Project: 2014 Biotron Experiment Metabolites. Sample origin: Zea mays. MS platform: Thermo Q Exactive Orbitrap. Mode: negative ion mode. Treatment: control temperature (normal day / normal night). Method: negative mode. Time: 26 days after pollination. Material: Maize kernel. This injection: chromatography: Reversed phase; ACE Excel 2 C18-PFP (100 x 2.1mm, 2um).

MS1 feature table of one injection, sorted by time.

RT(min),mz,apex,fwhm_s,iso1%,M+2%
11.51,140.9861,1.1e5,10,-,-
11.51,112.9724,9.4e4,4,-,-
11.51,90.9938,4.5e4,5,-,-
11.51,221.0815,1.5e5,9,-,-
11.52,289.0693,5.4e4,8,-,-
11.53,96.9597,2.0e5,2,-,-
11.53,93.0075,9.7e4,32,-,-
11.53,395.2116,7.5e4,5,-,-
11.53,113.0161,4.6e4,10,-,-
11.54,146.9610,1.3e5,15,-,-
11.54,285.2069,9.1e4,16,20,-
11.54,447.1341,5.4e4,6,23,-
11.55,315.1815,9.4e4,4,20,-
11.55,374.9058,5.4e4,181,-,-
11.55,184.9157,4.1e4,215,-,-
11.59,112.9537,6.5e4,5,-,-
11.61,113.0171,6.0e4,19,-,-
11.63,96.9597,2.0e5,3,-,-
11.63,265.1420,1.1e5,5,18,-
11.63,333.1290,3.8e4,4,-,-
11.64,170.9442,1.0e5,102,-,-
11.64,171.1027,6.4e4,8,-,-
11.64,117.9287,4.5e4,256,-,-
11.65,140.9861,1.1e5,9,-,-
11.65,357.0927,3.3e4,4,-,-
11.65,179.0712,2.7e5,6,12,-
11.65,330.9795,1.1e5,9,-,-
11.65,387.2861,1.1e5,6,24,-
11.65,159.0298,3.4e4,6,-,-
11.66,247.0588,9.0e4,6,-,-
11.67,101.0241,9.1e4,41,-,-
11.67,395.2113,8.9e4,5,24,-
11.67,395.9789,3.8e4,7,-,-
11.67,112.8601,3.3e4,4,-,-
11.68,112.9533,5.9e4,5,-,-
11.68,360.2752,5.3e4,5,-,-
11.69,75.0081,1.0e5,8,-,-
11.69,140.9861,1.1e5,2,-,-
11.70,254.9165,4.7e4,102,-,-
11.71,270.2073,4.8e4,4,-,-
11.74,207.1025,1.3e5,5,13,-
11.74,251.0920,1.2e5,5,10,-
11.74,252.1006,3.7e4,5,-,-
11.75,485.0189,1.5e5,6,25,-
11.76,397.2210,1.3e5,6,-,-
11.76,140.9861,1.1e5,4,-,-
11.76,253.1442,1.1e5,5,16,-
11.76,112.9724,8.7e4,16,-,-
11.76,553.0063,3.5e4,5,15,-
11.78,883.2266,7.8e4,4,46,18
11.78,465.2072,4.8e4,6,27,-
11.78,142.9816,4.0e4,37,-,-
11.79,398.2237,3.5e4,5,-,-
11.80,285.2067,8.3e4,5,17,-
11.81,93.0075,9.9e4,147,-,-
11.83,749.4093,6.4e4,4,46,-
11.85,205.0869,4.8e4,8,-,-
11.85,75.0081,9.3e4,9,-,-
11.85,113.0178,6.0e4,5,-,-
11.88,311.1862,7.9e4,4,-,-
11.88,193.0868,6.5e4,5,-,-
11.88,293.1791,3.3e4,4,-,-
11.91,113.1101,4.0e4,7,-,-
11.91,595.2889,3.9e4,11,38,-
11.92,313.1652,4.3e4,5,-,-
11.92,112.9725,1.0e5,6,-,-
11.92,90.9937,4.7e4,7,-,-
11.93,75.0080,8.5e4,1,-,-
11.93,331.0424,7.7e4,6,15,-
11.94,92.0066,2.1e5,12,-,-
11.94,187.1339,9.6e4,10,13,-
11.94,112.9532,5.8e4,5,-,-
11.95,112.9543,5.9e4,2,-,-
11.95,287.2227,4.8e4,7,-,-
11.96,96.9597,2.0e5,20,-,-
11.98,112.9532,5.8e4,2,-,-
11.99,112.9603,3.5e4,4,-,-
11.99,285.2069,1.1e5,5,20,-
11.99,331.2482,6.8e4,5,24,-
11.99,142.9816,5.4e4,14,-,-
11.99,90.9939,3.6e4,3,-,-
12.00,75.0081,8.7e4,5,-,-
12.00,307.1547,3.6e4,5,-,-
12.02,113.0172,5.7e4,5,-,-
12.04,92.0066,2.1e5,13,-,-
12.04,112.9533,5.8e4,5,-,-
12.04,91.0127,4.3e4,9,-,-
12.05,593.2722,2.2e5,4,28,-
12.05,75.0081,8.9e4,5,-,-
12.06,112.9723,9.4e4,1,-,-
12.06,101.0241,7.9e4,1,-,-
12.06,90.9936,4.5e4,3,-,-
12.07,140.9861,1.2e5,25,-,-
12.07,285.1166,8.5e4,5,-,-
12.08,112.9822,1.5e5,32,-,-
12.08,296.9974,4.3e4,5,-,-
12.08,133.0143,3.6e4,143,-,-
12.09,360.2752,3.2e5,4,21,-
12.09,113.0164,5.5e4,1,-,-
12.10,146.9610,1.1e5,39,-,-
12.10,129.0194,4.9e4,69,-,-
12.11,101.0241,9.1e4,42,-,-
12.11,257.1753,6.8e4,5,16,-
12.11,201.1493,4.5e4,6,-,-
12.13,473.1815,4.1e4,5,-,-
12.13,75.0081,8.7e4,4,-,-
12.13,287.2229,7.5e4,5,19,-
12.15,112.9533,5.8e4,3,-,-
12.18,279.1601,6.0e4,5,17,-
12.18,112.9533,6.0e4,3,-,-
12.19,112.9725,1.0e5,10,-,-
12.19,90.9938,4.9e4,8,-,-
12.19,112.8601,3.3e4,11,-,-
12.20,96.9597,1.9e5,2,-,-
12.20,177.0921,1.0e5,5,17,-
12.20,75.0081,8.2e4,4,-,-
12.21,429.1498,2.1e5,5,21,-
12.21,497.1387,5.5e4,4,28,-
12.21,379.2095,4.5e4,20,31,-
12.21,356.2441,3.7e4,6,-,-
12.21,221.1539,6.8e4,5,19,-
12.22,236.1049,9.0e4,5,14,-
12.22,220.1456,4.2e4,4,-,-
12.23,91.0128,4.4e4,6,-,-
12.23,395.2430,4.3e4,4,-,-
12.23,236.1418,4.1e4,4,-,-
12.23,273.2070,3.3e4,7,-,-
12.23,311.2228,2.3e5,20,22,-
12.24,384.9347,3.0e5,211,-,-
12.24,360.2752,1.9e5,6,22,-
12.25,285.2069,1.5e5,7,20,-
12.25,251.1322,6.7e4,5,13,-
12.25,129.0194,4.1e4,7,-,-
12.26,75.0081,8.6e4,2,-,-
12.26,112.9532,6.2e4,3,-,-
12.27,112.9986,3.3e5,26,-,-
12.27,92.0066,2.1e5,49,-,-
12.27,96.9597,1.9e5,4,-,-
12.27,518.2527,5.0e4,4,27,-
12.28,377.1575,1.0e5,5,-,-
12.29,444.9719,3.1e5,10,11,-
12.29,380.9756,8.8e4,8,11,-
12.29,207.1386,7.5e4,8,-,-
12.29,661.2757,5.8e4,25,-,-
12.30,113.0165,5.4e4,9,-,-
12.31,142.9816,5.1e4,18,-,-
12.32,533.3489,4.9e4,4,49,-
12.33,75.0081,8.6e4,4,-,-
12.33,113.0170,6.2e4,5,-,-
12.33,91.0126,4.0e4,3,-,-
12.35,75.0081,8.7e4,5,-,-
12.35,112.9540,5.8e4,1,-,-
12.35,317.9512,5.3e4,211,-,-
12.36,113.0178,5.6e4,5,-,-
12.36,358.2598,3.4e4,5,-,-
12.37,287.2228,1.6e5,4,19,-
12.38,355.2099,3.5e4,3,-,-
12.39,313.2387,2.6e5,16,20,-
12.39,142.9816,5.2e4,5,-,-
12.39,90.9936,4.1e4,6,-,-
12.39,96.9597,1.9e5,11,-,-
12.39,789.3536,1.1e5,4,37,11
12.39,381.2259,5.6e4,7,-,-
12.39,113.1101,3.8e4,3,-,-
12.43,731.2651,1.7e5,3,29,8
12.43,531.2724,6.0e4,9,-,-
12.43,799.2499,5.4e4,4,34,-
12.43,368.9765,1.1e5,9,-,-
12.43,112.9542,5.9e4,12,-,-
12.43,455.2418,3.5e4,6,27,-
12.44,435.2967,6.8e4,4,-,-
12.45,412.9665,2.5e5,10,10,-
12.45,343.2119,8.1e4,5,22,-
12.46,142.9817,5.7e4,7,-,-
12.46,475.0285,2.4e5,8,24,-
12.46,325.2021,4.3e4,16,12,-
12.47,397.0114,7.7e4,8,19,53
12.48,536.2993,3.5e4,6,50,-
12.49,140.9861,1.3e5,20,-,-
12.49,185.1180,6.1e4,9,-,-
12.50,285.2068,1.4e5,5,19,-
12.50,697.3654,8.5e4,4,34,-
12.51,277.1809,3.5e4,6,-,-
12.52,287.2229,1.5e5,5,19,-
12.52,75.0080,9.1e4,14,-,-
12.52,301.2378,3.7e4,4,-,-
12.52,355.2099,3.4e4,5,-,-
12.52,112.9987,3.1e5,73,-,-
12.52,96.9597,1.7e5,10,-,-
12.52,281.0621,6.8e4,6,-,-
12.53,474.2620,1.5e5,4,30,-
12.54,112.9723,8.4e4,2,-,-
12.55,358.2597,4.1e4,5,-,-
12.55,597.3036,4.0e4,2,29,-
12.55,113.0174,6.0e4,7,-,-
12.55,379.2093,3.9e4,8,-,-
12.55,542.2501,3.4e4,4,30,-
12.56,505.2560,2.0e5,5,27,-
12.57,721.3652,2.0e5,4,42,13
12.57,140.9861,1.3e5,4,-,-
12.58,789.3523,4.6e4,4,44,-
12.58,142.9816,6.7e4,4,-,-
12.59,663.2754,1.2e5,5,30,10
12.59,112.9545,5.4e4,1,-,-
12.59,597.2940,5.0e4,4,24,-
12.59,731.2650,4.6e4,4,36,-
12.61,309.1707,3.3e5,5,19,3
12.61,140.9861,1.2e5,3,-,-
12.61,377.1580,6.0e4,5,26,-
12.61,481.0418,4.6e4,4,20,-
12.62,327.2179,1.0e5,16,-,-
12.62,112.9536,5.9e4,4,-,-
12.62,271.1915,5.6e4,7,-,-
12.62,201.1492,3.8e4,11,-,-
12.62,307.1586,3.5e4,4,-,-
12.63,112.9723,9.1e4,3,-,-
12.63,90.9937,4.6e4,14,-,-
12.64,420.2500,9.5e4,4,24,-
12.64,249.1494,6.2e4,7,-,-
12.65,476.2788,1.9e5,6,26,-
12.66,450.2621,4.2e4,5,26,-
12.66,142.9816,6.0e4,5,-,-
12.66,113.0173,5.9e4,5,-,-
12.67,75.0081,8.5e4,5,-,-
12.67,524.2988,3.9e4,4,-,-
12.67,241.1443,3.4e4,5,-,-
12.68,140.9861,1.3e5,3,-,-
12.68,295.1585,3.7e4,4,-,-
12.69,474.2619,2.4e5,4,24,-
12.69,542.2502,1.7e5,5,28,-
12.69,610.2355,7.0e4,4,30,-
12.69,697.3653,4.3e4,4,43,-
12.71,481.2570,7.4e4,5,28,-
12.71,90.9937,4.0e4,3,-,-
12.71,285.2068,1.4e5,9,-,-
12.71,112.9725,8.2e4,2,-,-
12.71,698.2894,4.3e4,5,33,-
12.71,415.3169,4.0e4,7,-,-
12.71,631.3051,3.4e4,5,-,-
12.72,307.1159,1.2e5,5,17,-
12.72,195.1388,4.1e4,5,-,-
12.72,571.2872,6.0e4,4,40,-
12.73,100.0037,5.5e4,139,-,-
12.75,520.9095,6.6e4,168,-,-
12.75,112.9533,5.6e4,8,-,-
12.75,215.1651,5.5e4,5,-,-
12.77,512.2985,8.7e4,5,-,-
12.78,311.1862,3.4e5,4,18,-
12.78,379.1733,4.8e4,4,-,-
12.78,140.9861,1.4e5,8,-,-
12.80,401.1224,2.3e5,4,14,-
12.80,112.9543,5.5e4,2,-,-
12.80,469.1097,7.2e4,5,-,-
12.81,100.9333,3.4e4,125,-,-
12.81,197.1182,3.4e4,6,-,-
12.82,943.5317,4.3e4,3,56,-
12.82,713.3512,1.3e5,4,44,37
12.82,677.3730,7.4e4,5,41,-
12.83,859.3579,2.6e5,4,39,14
12.83,450.2620,7.9e4,5,27,-
12.83,927.3417,6.2e4,4,-,-
12.84,781.3393,5.1e4,4,-,-
12.84,775.3517,3.4e4,5,-,-
12.84,388.3071,3.3e4,4,-,-
12.85,630.3021,1.2e5,6,35,5
12.85,183.9917,3.9e4,127,-,-
12.85,971.5576,3.7e4,3,46,-
12.85,698.2900,3.7e4,5,35,-
12.86,337.1188,6.8e4,28,-,-
12.86,497.1384,5.1e4,4,26,-
12.86,271.1916,4.5e4,5,-,-
12.86,520.2670,3.6e5,5,27,7
12.86,429.1495,1.7e5,5,23,-
12.86,140.9861,1.2e5,5,-,-
12.86,542.2500,7.3e4,6,29,-
12.86,351.1337,3.3e4,3,-,-
12.87,459.2015,2.1e5,5,31,6
12.87,96.9597,1.5e5,2,-,-
12.87,287.2230,1.0e5,6,-,-
12.88,89.0240,2.3e5,214,-,-
12.88,449.1741,6.2e4,6,31,35
12.88,505.1508,5.9e4,27,-,-
12.88,283.1913,3.5e4,10,-,-
12.89,383.2407,2.6e5,5,26,-
12.89,285.2068,1.2e5,7,-,-
12.89,75.0080,9.0e4,13,-,-
12.89,451.2287,7.5e4,5,32,-
12.90,113.0175,5.9e4,4,-,-
12.92,571.2881,1.3e5,4,39,4
12.92,494.9692,3.6e5,12,10,-
12.92,140.9861,1.3e5,4,-,-
12.92,417.2859,7.4e4,4,20,-
12.92,430.9726,7.3e4,12,-,-
12.92,128.9597,5.3e4,295,-,-
12.93,597.3048,1.2e5,4,32,-
12.93,358.2598,7.8e4,6,28,-
12.94,301.2377,4.2e4,6,-,-
12.94,362.2909,3.6e4,6,-,-
12.95,129.0194,4.4e4,92,-,-
12.95,588.8966,3.6e4,134,-,-
12.95,96.9597,1.7e5,15,-,-
12.95,112.9726,9.8e4,10,-,-
12.95,90.9937,4.8e4,5,-,-
12.96,297.1526,2.9e5,8,19,-
12.96,112.9540,6.1e4,11,-,-
12.97,75.0080,8.1e4,15,-,-
12.97,365.1397,3.4e4,7,-,-
12.98,113.1101,4.3e4,20,-,-
12.99,281.0620,2.3e5,6,11,5
12.99,214.0508,6.1e4,5,19,-
12.99,680.2413,6.7e4,5,26,-
12.99,606.3012,3.9e4,7,48,-
13.00,612.2528,2.0e5,4,26,6
13.00,140.9861,1.3e5,4,-,-
13.00,538.3141,1.9e5,10,31,6
13.01,859.3578,1.5e5,5,38,-
13.01,277.1440,1.2e5,8,19,-
13.01,713.3512,6.3e4,5,39,41
13.01,112.9545,5.4e4,6,-,-
13.02,91.0043,1.5e5,2,-,-
13.02,249.1494,7.9e4,4,-,-
13.02,677.3741,3.8e4,4,53,-
13.02,927.3417,3.4e4,5,54,-
13.03,249.1130,4.0e4,5,-,-
13.04,417.2857,6.4e4,5,-,-
13.04,711.2365,3.6e4,6,-,-
13.05,140.9861,1.3e5,2,-,-
13.06,575.2609,3.6e5,6,27,-
13.06,431.2207,1.4e5,9,25,-
13.06,643.2484,9.9e4,6,33,-
13.06,383.2406,2.6e5,5,-,-
13.07,263.1649,9.1e4,6,21,-
13.07,451.2286,8.1e4,5,27,-
13.08,384.2442,5.7e4,5,-,-
13.09,295.1550,1.5e5,4,16,-
13.09,90.9938,4.6e4,6,-,-
13.12,140.9861,1.4e5,14,-,-
13.13,101.0241,8.9e4,27,-,-
13.14,113.0177,5.9e4,13,-,-
13.15,112.9544,5.1e4,4,-,-
13.15,91.0127,4.8e4,60,-,-
13.15,90.9933,3.4e4,5,-,-
13.15,612.2529,3.2e5,4,31,6
13.15,559.3108,1.9e5,4,37,7
13.15,680.2415,1.1e5,4,30,-
13.15,279.1636,5.5e4,5,-,-
13.15,953.5647,4.3e4,3,49,-
13.15,627.2999,3.6e4,4,31,-
13.16,534.2367,5.1e4,4,26,29
13.16,748.2288,4.0e4,4,-,-
13.17,113.0168,5.2e4,4,-,-
13.18,699.3820,2.8e5,4,36,9
13.18,96.9597,1.6e5,8,-,-
13.18,767.3695,5.9e4,4,46,-
13.19,995.6110,3.5e4,4,60,-
13.20,144.9234,4.9e4,77,-,-
13.21,379.2094,8.3e4,7,-,-
13.21,445.1493,5.8e4,4,9,-
13.21,556.2985,5.1e4,6,31,-
13.22,702.3120,4.4e4,6,-,-
13.22,283.1915,3.4e4,6,-,-
13.22,377.1612,1.9e5,6,19,-
13.23,293.2122,4.8e4,5,14,-
13.24,361.1636,8.5e4,7,29,-
13.24,112.9533,5.4e4,18,-,-
13.26,142.9816,8.0e4,37,-,-
13.26,285.2068,9.7e4,5,15,-
13.27,75.0080,8.5e4,9,-,-
13.28,266.1028,1.7e5,5,15,-
13.30,140.9861,1.6e5,2,-,-
13.30,96.9597,1.4e5,10,-,-
13.30,559.3114,9.2e4,4,37,-
13.30,112.9546,5.1e4,4,-,-
13.30,371.2440,4.2e4,4,-,-
13.30,275.1688,3.4e4,20,-,-
13.32,313.1640,3.6e4,14,-,-
13.33,295.2272,9.8e4,7,22,-
13.33,140.9861,1.4e5,7,-,-
13.33,769.2946,7.0e4,7,-,-
13.34,279.1634,1.8e5,6,15,-
13.34,836.2795,7.3e4,8,38,-
13.34,101.0240,8.5e4,9,-,-
13.34,796.5132,4.7e4,3,57,-
13.34,694.2877,4.0e4,7,45,-
13.35,554.3011,2.4e5,7,30,30
13.35,277.1807,7.6e4,4,18,-
13.35,616.3014,6.5e4,6,37,-
13.35,113.0182,4.4e4,11,-,-
13.35,413.1557,3.3e4,5,-,-
13.36,622.2892,8.5e4,6,39,42
13.36,504.3050,8.3e4,3,-,-
13.36,690.2759,4.2e4,8,39,-
13.36,768.2935,2.1e5,7,-,-
13.36,87.0082,2.0e5,15,-,-
13.36,356.2438,3.8e4,4,-,-
13.37,452.2783,3.7e5,4,25,-
13.37,162.0486,3.8e4,164,-,-
13.38,421.1879,1.1e5,4,25,-
13.38,504.3092,6.8e4,5,-,-
13.38,520.2659,5.7e4,5,32,-
